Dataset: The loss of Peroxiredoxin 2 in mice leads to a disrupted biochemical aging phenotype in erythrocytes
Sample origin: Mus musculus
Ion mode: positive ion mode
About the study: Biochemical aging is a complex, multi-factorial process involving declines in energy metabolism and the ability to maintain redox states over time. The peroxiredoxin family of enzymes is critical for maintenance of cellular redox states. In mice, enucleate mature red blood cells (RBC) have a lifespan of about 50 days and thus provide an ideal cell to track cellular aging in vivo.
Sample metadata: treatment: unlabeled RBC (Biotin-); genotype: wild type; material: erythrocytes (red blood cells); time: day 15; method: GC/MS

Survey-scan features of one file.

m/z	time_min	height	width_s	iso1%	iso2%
72.6	11.29	1.2e5	2	-	-
74.4	11.29	9.9e4	2	-	-
190.9	11.29	7.2e4	3	-	-
148.1	11.30	7.8e4	2	-	-
299.1	11.31	1.1e5	2	-	-
191.1	11.32	9.6e4	4	-	-
281.1	11.33	1.1e5	5	-	-
208.3	11.33	7.6e4	3	-	-
149.1	11.34	5.9e4	1	-	-
206.2	11.35	9.3e4	2	-	-
96.2	11.35	6.5e4	3	-	-
133.1	11.36	1.3e5	1	-	-
312.3	11.36	1.0e5	2	-	-
193.3	11.36	6.0e4	3	-	-
131.1	11.36	2.8e5	1	-	-
74.1	11.36	2.6e5	1	-	-
116.1	11.36	2.3e5	1	-	-
69.2	11.36	1.9e5	1	-	-
72.2	11.36	1.6e5	1	-	-
57.1	11.36	1.3e5	1	-	-
67.2	11.36	1.2e5	2	-	-
269.3	11.36	9.9e4	1	18	19
146.0	11.36	9.8e4	1	-	-
201.3	11.36	8.7e4	1	-	-
71.3	11.36	8.0e4	2	-	-
97.2	11.36	7.9e4	1	-	-
285.1	11.36	7.8e4	1	22	-
86.1	11.36	7.0e4	4	-	-
56.2	11.36	6.8e4	1	-	-
143.1	11.36	6.7e4	1	-	-
58.1	11.36	6.6e4	2	-	-
171.2	11.36	6.1e4	1	-	-
83.2	11.36	6.0e4	1	-	-
130.0	11.37	1.3e5	2	-	-
127.3	11.37	7.3e4	1	-	-
95.1	11.37	6.1e4	2	-	-
68.8	11.37	1.3e5	1	-	-
148.2	11.37	7.5e4	6	-	-
299.3	11.37	6.7e4	3	-	-
205.9	11.40	7.9e4	2	-	-
146.2	11.41	9.2e4	2	-	-
204.7	11.41	9.4e4	2	-	-
280.7	11.42	7.6e4	5	-	-
131.1	11.44	6.1e4	1	-	-
103.0	11.44	6.5e4	1	-	-
72.7	11.45	1.7e5	2	-	-
205.3	11.46	6.8e4	1	-	-
298.9	11.47	6.5e4	2	25	-
208.1	11.48	1.4e5	4	-	-
191.1	11.49	9.4e4	1	-	-
209.1	11.50	8.1e4	5	-	-
74.7	11.51	7.1e4	2	-	-
218.2	11.54	2.4e5	1	-	-
206.6	11.54	2.3e5	2	-	-
306.1	11.54	2.3e5	1	-	-
304.1	11.54	1.5e5	1	-	-
129.1	11.54	1.4e5	2	-	-
307.3	11.54	1.2e5	1	21	-
221.2	11.54	9.4e4	2	-	-
219.2	11.54	9.1e4	1	-	-
72.3	11.55	1.5e5	2	-	-
74.0	11.55	1.4e5	2	-	-
265.3	11.55	1.2e5	1	-	-
133.1	11.55	1.0e5	2	-	-
146.5	11.55	9.8e4	2	-	-
205.1	11.55	8.3e4	2	-	-
145.8	11.55	8.0e4	2	-	-
72.7	11.56	2.3e5	1	-	-
149.2	11.57	7.7e4	1	-	-
298.8	11.57	6.2e4	2	-	-
205.2	11.58	6.9e4	2	-	-
209.1	11.60	1.1e5	1	-	-
69.1	11.62	1.2e5	2	-	-
72.2	11.62	8.6e4	3	-	-
66.2	11.62	7.2e4	2	-	-
78.1	11.62	2.0e5	1	-	-
119.1	11.62	1.9e5	1	-	-
104.2	11.62	1.6e5	1	-	-
65.1	11.62	1.5e5	1	-	-
56.2	11.62	1.5e5	2	-	-
117.1	11.62	1.4e5	2	-	-
79.1	11.62	1.3e5	1	-	-
77.0	11.62	1.1e5	1	-	-
131.2	11.62	9.1e4	1	-	-
83.1	11.62	9.0e4	1	-	-
106.0	11.62	8.8e4	1	-	-
115.1	11.62	8.3e4	2	-	-
134.2	11.62	8.1e4	1	-	-
148.1	11.62	7.4e4	2	-	-
68.1	11.62	7.4e4	1	-	-
132.2	11.62	7.1e4	2	-	-
70.1	11.62	6.8e4	2	-	-
85.2	11.62	6.1e4	1	-	-
133.3	11.63	2.1e5	2	-	-
96.0	11.63	8.7e4	3	-	-
102.2	11.63	6.9e4	1	-	-
299.2	11.63	1.8e5	3	-	-
357.2	11.63	7.4e4	1	-	-
217.2	11.64	7.6e4	2	-	-
74.7	11.66	1.3e5	3	-	-
